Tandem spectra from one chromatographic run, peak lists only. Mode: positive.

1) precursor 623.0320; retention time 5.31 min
Ion m/z;Intensity
129.0567;184
195.0962;148
195.9217;170
241.9420;155
265.9372;325
266.9171;143
285.8741;136
286.8227;139
289.0050;143
290.9295;174
297.1244;148
311.9568;167
315.0894;151
327.9744;155
331.9577;146
332.9431;201
415.9733;218
417.9731;151
455.9865;198
475.9951;373
477.9906;535
478.9855;134
520.0208;179
532.8047;134
540.0078;886
541.0057;177
558.0153;282
623.0344;999

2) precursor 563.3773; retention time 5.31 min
Ion m/z;Intensity
96.0623;154
118.0448;133
149.0119;114
191.1019;135
210.0779;100
279.9461;86
312.9372;105
319.8533;128
344.9944;91
348.8302;98
356.8732;117
359.1375;100
360.9253;100
362.8615;131
365.1294;135
365.9541;110
395.0027;119
397.2341;138
398.9078;91
400.8118;112
414.7728;93
438.9900;161
439.2441;103
450.9741;133
452.1611;128
493.2486;128
561.3267;100
563.3784;999

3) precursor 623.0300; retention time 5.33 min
Ion m/z;Intensity
125.9913;132
141.1139;162
149.0141;155
151.0086;137
177.0063;132
204.9776;148
228.9731;173
228.9972;146
245.9360;130
267.9440;139
273.9515;143
333.9499;132
354.9452;143
393.9730;191
413.9646;146
415.9772;237
429.8291;159
455.9879;278
457.9998;182
475.9931;455
477.9885;419
478.9970;166
480.1621;146
480.4192;146
540.0074;999
558.0128;159
559.0093;141
623.0287;881

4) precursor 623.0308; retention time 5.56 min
Ion m/z;Intensity
133.0643;151
207.8081;162
233.1221;192
269.9984;154
287.9474;159
311.9500;190
312.1045;169
338.7903;162
340.2114;175
351.9532;246
365.1486;159
391.9627;162
393.9710;336
415.9719;185
417.0013;169
440.8539;159
455.9833;272
475.9971;454
477.9882;485
496.0048;159
540.0051;966
541.0116;200
550.6263;195
558.0091;411
603.0138;154
621.4167;791
621.5085;154
623.0319;999

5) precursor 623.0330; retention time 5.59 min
Ion m/z;Intensity
82.9443;107
126.9763;119
155.0683;103
226.8996;148
226.9775;113
246.9332;103
254.0687;103
270.9876;117
290.9243;123
327.8916;115
331.9554;127
351.9837;117
353.9651;188
371.9739;113
393.9750;127
411.9680;105
415.9725;150
458.0112;125
475.9902;204
477.9873;154
500.8537;131
522.0401;125
540.0043;327
558.0107;176
601.0732;111
621.4205;979
621.5070;111
623.0328;999

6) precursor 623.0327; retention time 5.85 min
Ion m/z;Intensity
96.0506;182
131.1154;176
168.0014;194
186.9597;224
204.9656;182
313.2151;170
331.9545;197
343.1287;185
352.9597;167
371.9713;206
374.0296;191
391.9665;188
395.9706;203
450.2652;173
455.9882;317
475.9951;263
477.9846;386
478.9917;248
492.8249;176
501.6992;173
540.0059;709
540.0953;165
559.0230;230
565.1149;188
565.4127;200
571.6169;185
621.4066;176
623.0282;999

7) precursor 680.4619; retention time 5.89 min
Ion m/z;Intensity
133.0665;293
149.0119;174
174.8775;375
178.8669;174
284.8835;288
293.2243;250
322.0934;217
322.9966;201
341.1579;217
358.8852;206
361.1331;288
363.0168;261
364.6966;201
427.8290;217
431.1907;185
445.1507;266
472.3196;244
479.8840;206
500.9338;239
501.1696;244
513.2795;212
518.4808;228
540.0561;174
548.9993;337
618.2171;244
619.2802;196
637.0362;271
680.4603;999

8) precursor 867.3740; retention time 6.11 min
Ion m/z;Intensity
146.9733;60
202.0881;45
222.8931;40
281.1414;46
297.1485;57
313.3206;58
341.3011;48
353.7520;40
432.1288;41
437.1962;195
453.1667;999
453.2408;58
454.1705;361
454.2475;55
455.1600;136
456.1730;57
456.8143;54
457.1798;39
527.5731;47
599.0378;41
622.9959;41
736.0378;53
772.9296;41
774.0906;49
795.0817;65
830.8493;42
835.3188;44
845.1953;64

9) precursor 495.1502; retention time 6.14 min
Ion m/z;Intensity
98.9755;78
141.0859;114
147.0458;154
152.0142;105
161.0992;65
191.0335;158
209.1343;109
221.0512;107
263.2408;120
277.0835;88
303.2000;86
307.0473;93
314.8394;93
321.1313;86
329.8495;72
345.0134;74
357.1591;95
389.2130;97
395.2285;107
419.1409;67
435.8558;80
437.1958;999
437.2744;95
437.4332;84
438.1959;225
439.2054;80
440.2034;103
451.3294;105

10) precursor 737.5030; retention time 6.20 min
Ion m/z;Intensity
83.0512;137
117.0900;141
147.1156;105
164.0081;134
175.1275;125
184.0788;166
185.0746;112
200.0418;110
239.1152;146
247.0740;119
277.1562;101
316.0927;130
353.0161;105
375.0571;83
384.0417;87
433.9073;107
437.1016;99
437.1909;999
438.1990;329
439.1984;94
439.2528;110
440.8458;94
461.8675;92
566.2170;83
568.2102;128
593.5047;99
604.8909;99
737.5039;831

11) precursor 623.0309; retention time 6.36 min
Ion m/z;Intensity
123.0029;142
135.0275;142
166.0156;144
243.9344;157
274.9405;126
289.9463;124
331.9502;261
331.9864;162
340.2592;137
354.9571;153
373.9568;159
384.1780;142
393.9679;208
413.9678;126
455.9894;199
457.9965;137
458.0348;151
475.9944;235
477.9840;224
479.9758;159
494.9104;144
514.4334;133
540.0059;454
541.0870;146
557.8192;162
558.0159;317
560.0327;124
623.0305;999

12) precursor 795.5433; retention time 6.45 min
Ion m/z;Intensity
127.0839;94
131.0085;117
151.0157;147
169.0130;98
199.1656;102
213.0910;122
291.2230;143
339.2882;145
341.0590;135
348.9048;126
383.2668;107
433.1498;96
485.9082;100
503.0363;120
569.1629;94
576.5135;111
578.8212;124
589.0190;128
613.6738;96
616.9380;122
626.0067;92
639.2159;98
654.0721;109
683.0231;94
697.6943;111
698.5820;96
717.0335;98
795.5480;999

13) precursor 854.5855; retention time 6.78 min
Ion m/z;Intensity
117.0922;728
176.1286;742
223.0595;685
244.1022;671
256.9573;671
291.2162;500
412.2226;771
413.2605;700
496.9734;600
556.7354;571
559.1253;685
563.2787;557
579.5150;543
669.6957;999
673.6059;500
687.9885;528
736.5023;571
737.6357;857
751.7559;628
755.1553;685
756.5652;500
758.9949;614
764.9705;614
811.1089;614
815.4174;585
842.6435;642
843.6767;500
854.5939;842

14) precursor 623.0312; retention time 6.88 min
Ion m/z;Intensity
191.9594;172
199.0478;181
208.9688;156
256.1263;162
283.2622;190
288.9716;221
289.9452;159
333.9489;153
334.9814;208
352.9639;172
386.1757;159
393.9653;300
413.9955;168
428.0104;153
435.2791;184
455.9765;165
456.0056;172
476.0002;561
477.9835;337
478.9824;193
496.9691;165
502.3323;175
531.8881;193
540.0074;999
540.1028;205
541.9894;159
621.4111;245
623.0338;990

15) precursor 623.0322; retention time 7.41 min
Ion m/z;Intensity
93.0181;112
97.9949;109
125.9893;190
150.9911;107
167.0158;94
175.1536;100
198.8596;100
266.9787;102
287.9470;176
290.0094;129
291.9356;116
292.9484;98
309.3080;109
331.9618;114
393.9699;209
394.9709;102
395.9710;120
413.9660;156
415.9761;201
457.9831;100
458.0214;103
475.9987;225
477.9901;283
478.9861;98
540.0054;524
558.0151;312
569.0389;96
623.0320;999

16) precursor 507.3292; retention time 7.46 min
Ion m/z;Intensity
136.0506;95
184.0702;60
218.1851;69
230.1094;123
241.0436;93
243.2864;92
266.0027;60
291.0606;76
328.8470;90
330.8326;42
359.1722;62
369.2021;72
383.0262;41
383.2246;86
394.8575;67
414.2355;55
421.2154;56
422.2196;136
452.3102;85
459.0401;51
489.1790;85
491.3841;85
505.3269;49
505.3805;77
507.3314;999

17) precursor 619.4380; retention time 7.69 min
Ion m/z;Intensity
133.0873;204
185.1125;200
238.0375;188
245.9973;252
263.2602;220
287.9453;180
290.9247;184
320.2164;200
331.9525;252
350.3173;188
350.9874;188
351.9563;196
352.9415;200
353.9563;400
392.9672;184
407.3095;240
415.9740;352
431.8726;216
476.0385;248
477.9942;431
489.1169;180
489.2883;240
538.0121;204
540.0035;699
558.0204;440
574.7874;184
601.9954;220
619.4373;999

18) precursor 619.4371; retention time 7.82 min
Ion m/z;Intensity
84.0524;330
89.0582;292
178.9042;240
193.0001;358
245.9348;264
264.2682;240
265.7170;283
274.9433;240
297.2104;377
297.2480;311
306.7650;245
311.9501;245
331.8380;353
331.9575;250
335.0322;254
368.7548;250
411.9884;368
413.9706;259
417.2667;288
426.8513;273
434.9638;292
475.9856;339
477.9948;664
508.9252;240
540.0065;999
541.0084;259
558.0161;302
619.4409;872

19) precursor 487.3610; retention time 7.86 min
Ion m/z;Intensity
102.0665;79
196.8605;49
198.8654;72
198.9831;83
202.1106;47
247.1113;93
248.9804;51
263.1212;64
280.1424;74
283.2552;104
302.8605;132
340.0720;57
391.9744;70
429.2528;91
437.3340;104
482.8847;72
484.2179;66
487.3581;999

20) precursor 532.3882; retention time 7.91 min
Ion m/z;Intensity
108.0893;304
143.0214;319
157.1247;348
162.9917;391
176.0678;384
208.1061;311
242.2884;348
244.2883;326
259.0228;391
263.1664;377
264.1634;377
264.2704;435
266.1674;384
267.2030;333
281.2114;398
309.0810;435
309.8888;282
311.2586;427
339.2586;413
370.0507;406
381.9251;355
397.2500;290
411.2702;340
473.3051;319
489.3845;290
490.9997;355
523.5536;384
532.3894;999

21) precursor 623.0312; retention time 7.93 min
Ion m/z;Intensity
95.0887;212
125.0061;164
151.1085;244
162.9994;183
164.9339;183
179.0557;167
206.9693;199
245.9472;167
273.1300;180
291.1245;170
312.2660;190
352.9449;308
353.9577;177
364.2261;193
371.9643;312
455.9524;173
455.9877;183
457.9894;289
475.9869;231
476.9927;202
493.9997;363
540.0056;999
541.0168;209
549.0414;183
558.0104;485
615.1616;173
620.4591;231
623.0355;848

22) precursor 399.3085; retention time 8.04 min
Ion m/z;Intensity
60.0264;94
78.0122;77
90.9477;77
123.0027;101
137.0746;113
161.0988;131
167.1032;85
178.9412;55
184.0777;120
206.9462;87
264.2702;65
321.2233;48
328.9757;75
329.9680;73
337.2038;99
343.2316;89
360.8647;96
380.2213;102
397.2458;61
397.4597;58
399.3074;999

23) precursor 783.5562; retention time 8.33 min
Ion m/z;Intensity
86.0984;108
120.9871;118
124.9993;100
146.9843;230
155.0136;90
184.0727;999
185.0735;106
186.9557;94
188.0772;81
195.0015;90
254.8230;102
283.1177;90
305.1719;132
412.0078;85
429.3182;120
441.2347;118
465.2348;104
524.3765;85
525.4058;98
542.4973;122
598.4843;85
600.6096;92
666.4767;96
667.4841;106
686.6060;100
723.4857;110
724.5110;102
781.6129;85

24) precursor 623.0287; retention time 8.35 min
Ion m/z;Intensity
215.0713;196
237.2188;164
269.0189;196
269.9424;152
277.7450;190
278.9621;187
290.9232;149
308.1203;169
328.0208;184
331.9519;184
392.0014;214
393.9687;158
413.9805;155
415.9716;220
455.9916;402
456.4994;164
456.9879;232
475.9955;330
477.9933;452
478.0388;155
508.4579;161
517.3582;176
540.0052;369
541.0083;324
555.5997;193
558.0032;318
620.5861;176
623.0285;999

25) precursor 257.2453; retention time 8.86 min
Ion m/z;Intensity
104.9727;59
118.0705;99
128.0514;81
133.8885;90
144.0453;99
145.0994;99
146.0615;432
147.0678;348
162.0513;79
174.9325;125
175.0626;999
186.0539;103
187.0617;136
188.0705;294
189.2020;75
202.0849;123
204.0963;85
210.8852;96
242.1551;110

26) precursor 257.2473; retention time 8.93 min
Ion m/z;Intensity
99.0427;88
104.0462;96
107.9200;56
117.1309;78
118.0622;70
120.0795;65
133.0552;85
134.0614;79
146.0595;410
146.1026;71
146.8530;56
147.0072;42
147.0698;192
158.0576;105
167.0752;119
175.0627;999
176.0700;90
186.0599;79
188.0717;214
188.1049;105
189.0822;74
200.1149;59
214.1341;104
233.8908;67
246.0908;68
253.8598;68

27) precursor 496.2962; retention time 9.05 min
Ion m/z;Intensity
111.0419;138
114.0915;141
162.9968;81
191.1129;65
214.1165;115
228.1500;83
269.2606;53
281.1414;69
283.2787;83
307.1027;106
307.2839;72
310.0534;141
341.2828;108
379.9271;90
382.3254;65
421.2063;108
433.3441;83
440.8580;62
494.3708;90
494.5565;131
494.5962;90
496.2947;999

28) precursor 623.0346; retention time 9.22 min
Ion m/z;Intensity
178.1632;186
183.1729;179
252.2661;227
264.2681;487
265.2766;243
266.1807;183
289.9447;192
311.9502;202
319.2247;179
351.9674;288
393.9674;234
414.0004;198
476.0601;215
477.9985;448
495.9902;218
539.4101;205
540.0110;276
541.0102;298
541.1289;186
558.0065;240
581.2582;202
603.3177;237
604.5244;227
618.3265;179
620.8401;183
621.1522;192
621.3561;221
623.0329;999

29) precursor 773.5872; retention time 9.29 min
Ion m/z;Intensity
85.1090;127
97.1055;91
102.0745;119
123.1174;85
125.0038;170
151.9061;101
155.1821;87
175.1063;98
184.0719;999
185.0811;77
195.0085;84
257.1992;85
339.2878;79
340.2845;77
433.2362;77
460.3047;88
487.1924;98
551.3304;85
630.5369;79
631.5807;104
632.5668;94
633.5764;99
677.6301;91
711.5181;91
716.0696;94
737.5915;87
741.4350;91
773.5848;229

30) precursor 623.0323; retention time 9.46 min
Ion m/z;Intensity
117.9607;244
182.2056;244
208.9732;216
211.0762;263
228.9736;256
236.2313;236
252.1776;263
252.2641;232
262.8828;232
264.2670;999
265.2711;322
289.9353;220
308.9414;350
316.9449;232
324.2127;236
331.9502;303
393.9701;240
415.9657;370
456.0247;252
456.9888;263
458.0263;236
476.0002;252
478.0000;338
495.9946;232
540.0034;700
540.0795;271
620.3771;362
623.0312;708

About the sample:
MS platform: maXis
Study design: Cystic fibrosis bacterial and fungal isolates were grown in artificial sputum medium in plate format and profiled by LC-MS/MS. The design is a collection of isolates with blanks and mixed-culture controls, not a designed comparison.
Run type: blank
Study: CF Strains ASM Media
